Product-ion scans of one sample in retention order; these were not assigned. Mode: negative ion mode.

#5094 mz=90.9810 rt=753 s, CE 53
Vs (> 70 %): 55.4998; 61.5258; 63.7194; 71.5811; 77.2576

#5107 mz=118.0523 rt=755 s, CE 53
Vs (> 70 %): 74.0250
S (30–70 %): 72.0094; 118.0522
M (10–30 %): 91.9909

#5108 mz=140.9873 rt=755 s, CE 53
Vs (> 70 %): 91.9933
S (30–70 %): 51.5790; 57.8439; 64.5196; 68.2440; 72.8385; 89.6540; 96.7370

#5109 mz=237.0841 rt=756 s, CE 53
Vs (> 70 %): 61.9883
W (≤ 10 %): 91.9902

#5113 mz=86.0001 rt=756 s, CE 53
Vs (> 70 %): 86.0001
M (10–30 %): 51.4240; 59.0761; 66.3208

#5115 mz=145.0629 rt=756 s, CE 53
Vs (> 70 %): 73.1830; 110.2291; 115.9728; 117.4170; 145.0635
S (30–70 %): 52.8471; 57.6507

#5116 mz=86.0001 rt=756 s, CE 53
Vs (> 70 %): 51.7434; 53.7190; 67.5952; 71.4044; 72.1004; 82.5885

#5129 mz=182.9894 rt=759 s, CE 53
Vs (> 70 %): 68.9958
M (10–30 %): 112.9871

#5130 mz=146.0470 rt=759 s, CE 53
Vs (> 70 %): 102.0573
S (30–70 %): 77.8205; 91.9889

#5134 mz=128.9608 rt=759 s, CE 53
Vs (> 70 %): 84.9438
M (10–30 %): 65.0949; 89.5898; 104.7283; 113.7738

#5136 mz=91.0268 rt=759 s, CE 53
Vs (> 70 %): 50.6205; 50.8491; 56.0934; 58.5515; 64.5994; 73.1126; 73.8570; 80.1476

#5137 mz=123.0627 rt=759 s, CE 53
Vs (> 70 %): 91.9892
S (30–70 %): 54.8034; 77.0290; 79.1623; 91.9945; 94.2184
M (10–30 %): 50.3831; 51.6453

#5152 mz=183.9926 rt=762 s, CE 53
Vs (> 70 %): 68.9958
S (30–70 %): 69.9991
M (10–30 %): 91.9894; 112.9876; 113.9904
W (≤ 10 %): 112.1279; 151.0693

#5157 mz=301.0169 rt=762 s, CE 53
Vs (> 70 %): 91.9907; 163.5960
S (30–70 %): 50.4408; 52.1946; 56.1698; 65.8190; 68.2739; 75.6262; 143.4525

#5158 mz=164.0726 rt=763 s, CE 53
Vs (> 70 %): 75.0423; 84.1000; 86.9727; 109.0388

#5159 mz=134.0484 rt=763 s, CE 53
Vs (> 70 %): 91.9922; 134.0488
S (30–70 %): 116.0088
M (10–30 %): 68.0647

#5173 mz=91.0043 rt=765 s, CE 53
Vs (> 70 %): 59.3648; 61.3329; 61.3717; 63.0463; 80.3599; 82.9797

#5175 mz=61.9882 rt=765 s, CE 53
Vs (> 70 %): 61.9884

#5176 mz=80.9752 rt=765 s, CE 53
Vs (> 70 %): 71.9312; 74.4219

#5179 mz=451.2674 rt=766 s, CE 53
Vs (> 70 %): 78.9594
M (10–30 %): 110.0738; 140.0130; 451.2676
W (≤ 10 %): 80.0385; 81.0464; 152.9978; 154.0634; 159.9780; 256.2692

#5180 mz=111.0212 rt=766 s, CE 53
Vs (> 70 %): 78.9594
S (30–70 %): 111.0216
M (10–30 %): 69.8119; 81.5083; 89.3872

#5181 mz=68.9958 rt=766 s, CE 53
Vs (> 70 %): 52.3239; 57.3217

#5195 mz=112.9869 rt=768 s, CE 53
Vs (> 70 %): 68.9959
W (≤ 10 %): 112.9870

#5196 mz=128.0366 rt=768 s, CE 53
Vs (> 70 %): 128.0367
W (≤ 10 %): 54.6831; 75.3598; 101.0438

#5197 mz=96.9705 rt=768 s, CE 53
Vs (> 70 %): 78.9594
W (≤ 10 %): 96.9705

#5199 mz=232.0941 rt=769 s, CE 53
Vs (> 70 %): 99.9268
M (10–30 %): 74.0250; 115.9222; 116.9299
W (≤ 10 %): 100.9342; 113.0375; 128.1508; 195.7939

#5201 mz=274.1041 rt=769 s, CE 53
Vs (> 70 %): 68.1081; 83.1769; 132.1762; 186.6039
S (30–70 %): 62.2154; 72.2040; 82.6140

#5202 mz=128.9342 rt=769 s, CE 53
Vs (> 70 %): 84.9436
S (30–70 %): 91.9895; 128.9345
M (10–30 %): 52.9772

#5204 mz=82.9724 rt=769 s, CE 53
Vs (> 70 %): 52.1050; 62.5199

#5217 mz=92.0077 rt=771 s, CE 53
Vs (> 70 %): 53.5936; 59.3266; 75.1554; 81.4638

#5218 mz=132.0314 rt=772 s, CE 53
Vs (> 70 %): 88.0414
S (30–70 %): 71.0140; 132.0314
M (10–30 %): 91.9918; 115.0050

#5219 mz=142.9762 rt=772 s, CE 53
Vs (> 70 %): 78.9594
M (10–30 %): 96.9706

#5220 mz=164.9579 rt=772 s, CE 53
Vs (> 70 %): 78.9594
M (10–30 %): 96.9706
W (≤ 10 %): 91.9922; 112.9983

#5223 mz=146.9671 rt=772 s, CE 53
Vs (> 70 %): 61.9883
W (≤ 10 %): 83.9484; 90.9119; 91.9890; 91.9940; 122.8958; 124.8510; 135.1580

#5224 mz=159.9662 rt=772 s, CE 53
Vs (> 70 %): 61.9883
M (10–30 %): 78.9594; 91.9885; 91.9936

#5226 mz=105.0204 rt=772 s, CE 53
Vs (> 70 %): 59.0137
M (10–30 %): 64.7022; 70.2153; 71.1251; 78.1440; 85.3357; 85.4644; 94.9466; 101.4146; 105.0209

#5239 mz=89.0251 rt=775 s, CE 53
Vs (> 70 %): 89.0250
W (≤ 10 %): 52.3838

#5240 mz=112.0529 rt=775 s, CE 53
Vs (> 70 %): 112.0531
W (≤ 10 %): 65.1054; 67.2449; 68.8021; 69.3260; 69.3846; 76.8042; 77.6368; 91.9917; 97.4273; 97.4539

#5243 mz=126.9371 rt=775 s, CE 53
Vs (> 70 %): 82.9465
S (30–70 %): 91.9919
M (10–30 %): 73.9120

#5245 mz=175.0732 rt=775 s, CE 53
Vs (> 70 %): 78.9593
M (10–30 %): 58.2389; 61.6183; 77.3306; 91.9893; 145.0636
W (≤ 10 %): 63.7947; 64.7133; 69.5636; 69.5758; 93.7232; 95.6120; 103.3573; 112.4378

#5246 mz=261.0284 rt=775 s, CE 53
Vs (> 70 %): 59.0138; 80.9654
S (30–70 %): 73.9895; 141.8430; 221.0236

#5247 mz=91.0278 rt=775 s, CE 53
Vs (> 70 %): 51.0177; 53.0331; 53.9216; 55.0292; 55.9154; 63.0383; 64.0371; 64.9419; 70.0078; 71.0524; 84.9281; 89.0332

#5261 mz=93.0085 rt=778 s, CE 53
Vs (> 70 %): 93.0103
S (30–70 %): 56.4756; 57.0951; 65.0148; 80.2928

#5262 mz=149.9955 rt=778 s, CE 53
Vs (> 70 %): 91.9902
S (30–70 %): 75.0940; 115.9138; 149.9966

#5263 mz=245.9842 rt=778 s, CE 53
Vs (> 70 %): 61.9883

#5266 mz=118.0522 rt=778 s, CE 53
Vs (> 70 %): 74.0250
S (30–70 %): 72.0093; 118.0523
M (10–30 %): 56.0508

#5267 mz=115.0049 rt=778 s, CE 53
Vs (> 70 %): 91.9927
S (30–70 %): 69.0344; 108.8814; 110.0998

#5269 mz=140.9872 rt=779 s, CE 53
Vs (> 70 %): 91.9919
S (30–70 %): 55.9024; 57.0594; 61.9857

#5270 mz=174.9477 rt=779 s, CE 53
Vs (> 70 %): 78.9594
M (10–30 %): 87.0093; 91.9900; 104.8536; 142.1703

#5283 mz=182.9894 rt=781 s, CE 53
Vs (> 70 %): 68.9959
M (10–30 %): 112.9871

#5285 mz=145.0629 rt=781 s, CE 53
Vs (> 70 %): 51.4960; 58.3003; 87.3214

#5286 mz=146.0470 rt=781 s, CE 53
Vs (> 70 %): 102.0572
S (30–70 %): 51.2453; 54.5606; 61.0641; 61.9882; 65.7061; 93.4954

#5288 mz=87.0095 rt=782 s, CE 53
Vs (> 70 %): 63.7111; 87.0096
S (30–70 %): 59.4774; 64.6381

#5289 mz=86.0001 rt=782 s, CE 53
Vs (> 70 %): 86.0001
M (10–30 %): 74.5932

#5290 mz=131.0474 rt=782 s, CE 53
Vs (> 70 %): 74.0248; 131.0473
S (30–70 %): 86.0622; 111.1441

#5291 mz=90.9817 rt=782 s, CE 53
Vs (> 70 %): 50.9893; 56.7992

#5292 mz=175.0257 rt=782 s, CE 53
Vs (> 70 %): 78.9593
M (10–30 %): 87.0092; 91.9901; 92.9983; 145.1013; 168.8999

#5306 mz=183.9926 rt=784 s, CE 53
Vs (> 70 %): 68.9959
S (30–70 %): 69.9992
M (10–30 %): 91.9920; 109.1415; 112.9861; 113.9901
W (≤ 10 %): 54.9491

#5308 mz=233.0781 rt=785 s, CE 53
Vs (> 70 %): 78.9594
M (10–30 %): 51.0155; 91.9895; 91.9940; 96.9704; 100.9269; 102.0568

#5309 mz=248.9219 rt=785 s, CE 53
Vs (> 70 %): 99.9267
S (30–70 %): 80.3256; 83.7238; 87.8760; 91.9931; 106.2218; 120.4930; 124.6966; 207.3862
M (10–30 %): 61.2614; 69.4249

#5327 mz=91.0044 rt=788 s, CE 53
Vs (> 70 %): 51.1953; 74.7759; 77.7658

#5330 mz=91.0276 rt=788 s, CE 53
Vs (> 70 %): 54.8291; 56.6763; 59.4539; 64.7258; 84.4843

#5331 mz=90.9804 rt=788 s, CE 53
Vs (> 70 %): 55.4708; 60.0760; 67.0697; 70.7099; 75.0557; 78.5379; 84.3616

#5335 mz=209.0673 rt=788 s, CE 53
Vs (> 70 %): 91.9925
S (30–70 %): 78.9594; 91.9872; 108.0807; 182.0968
M (10–30 %): 69.9954

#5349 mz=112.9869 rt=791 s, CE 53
Vs (> 70 %): 68.9958
W (≤ 10 %): 112.9871

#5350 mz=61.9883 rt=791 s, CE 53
Vs (> 70 %): 61.9884

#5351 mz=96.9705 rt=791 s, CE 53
Vs (> 70 %): 78.9595
W (≤ 10 %): 96.9707

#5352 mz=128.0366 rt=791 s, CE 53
Vs (> 70 %): 128.0367
W (≤ 10 %): 53.1015; 62.2564; 67.8680; 78.5981

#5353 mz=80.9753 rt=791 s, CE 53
Vs (> 70 %): 59.0044
S (30–70 %): 58.2310

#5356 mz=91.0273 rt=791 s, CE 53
Vs (> 70 %): 53.5175; 56.7988; 72.7743; 75.3076

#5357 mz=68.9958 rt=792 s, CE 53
Vs (> 70 %): 50.0574; 50.7114; 62.8473; 63.7599

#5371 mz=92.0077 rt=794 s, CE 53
Vs (> 70 %): 63.3238; 81.3565

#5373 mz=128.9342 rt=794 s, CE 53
Vs (> 70 %): 84.9438
M (10–30 %): 52.2194; 64.2808; 113.4048

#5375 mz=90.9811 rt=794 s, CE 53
Vs (> 70 %): 50.1975
S (30–70 %): 55.3181; 61.7336

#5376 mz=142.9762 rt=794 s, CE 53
Vs (> 70 %): 78.9594
M (10–30 %): 96.9705
W (≤ 10 %): 88.1230; 91.9901

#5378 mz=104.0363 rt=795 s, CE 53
Vs (> 70 %): 74.0250
S (30–70 %): 72.0093; 104.0368
M (10–30 %): 59.2708; 61.3498; 68.2453; 68.3317; 71.4924; 79.5029

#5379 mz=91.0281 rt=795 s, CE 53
Vs (> 70 %): 50.3916; 54.0640; 55.7289; 72.8120; 72.9934; 74.2320; 75.3657; 84.2124; 88.4969

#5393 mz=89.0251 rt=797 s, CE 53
Vs (> 70 %): 89.0250
W (≤ 10 %): 71.0139

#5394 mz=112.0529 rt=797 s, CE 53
Vs (> 70 %): 112.0531
W (≤ 10 %): 52.9220; 61.1405; 63.7481; 64.2011; 91.5420; 91.9903

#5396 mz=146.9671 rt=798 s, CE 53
Vs (> 70 %): 61.9883

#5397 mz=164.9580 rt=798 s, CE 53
Vs (> 70 %): 78.9595
M (10–30 %): 96.9710
W (≤ 10 %): 53.0097; 58.9177; 59.0528; 67.0908; 91.9916; 93.8944; 94.0412

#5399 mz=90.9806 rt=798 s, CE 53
Vs (> 70 %): 54.5776; 62.4613; 64.5536; 66.4806; 86.6994

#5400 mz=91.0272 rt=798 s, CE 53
Vs (> 70 %): 57.3863; 57.4285; 59.1195; 60.3348; 61.5229; 62.4592; 74.2489; 76.5975
S (30–70 %): 59.9973

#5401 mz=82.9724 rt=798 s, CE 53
Vs (> 70 %): 51.8169; 51.8429; 56.7054; 56.7172; 67.1362

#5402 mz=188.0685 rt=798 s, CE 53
Vs (> 70 %): 74.0251; 91.9901; 129.0690
S (30–70 %): 50.9498; 55.9626; 58.9083

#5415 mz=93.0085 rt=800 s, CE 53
Vs (> 70 %): 65.0145
S (30–70 %): 57.0541; 60.0748

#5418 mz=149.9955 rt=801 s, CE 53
Vs (> 70 %): 149.9956
S (30–70 %): 52.7816; 64.3420; 68.8356; 78.6371; 91.9928; 92.9616

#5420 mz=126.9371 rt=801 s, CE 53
Vs (> 70 %): 82.9466
M (10–30 %): 56.9716; 69.3296; 87.7172; 117.8160
W (≤ 10 %): 50.8832

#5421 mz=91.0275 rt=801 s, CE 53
Vs (> 70 %): 50.2064; 51.3083; 59.1512; 59.5704

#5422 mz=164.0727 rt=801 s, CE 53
Vs (> 70 %): 50.3417; 82.1277; 91.0268; 91.7610; 91.9928; 133.3265; 141.7435; 147.0458

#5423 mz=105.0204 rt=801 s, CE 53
Vs (> 70 %): 59.0138
M (10–30 %): 60.9222; 61.9572; 64.0476; 76.0443; 105.0205

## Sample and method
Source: Mus musculus
Instrument: Thermo Q Exactive Orbitrap
Treatment: intracerebroventricular leptin
Material: duodenum intestinal content
Time: 4 h after injection
Dose: 3 µg per mouse
Sample: sample source: Intestinal content; treatment group: Leptin
Data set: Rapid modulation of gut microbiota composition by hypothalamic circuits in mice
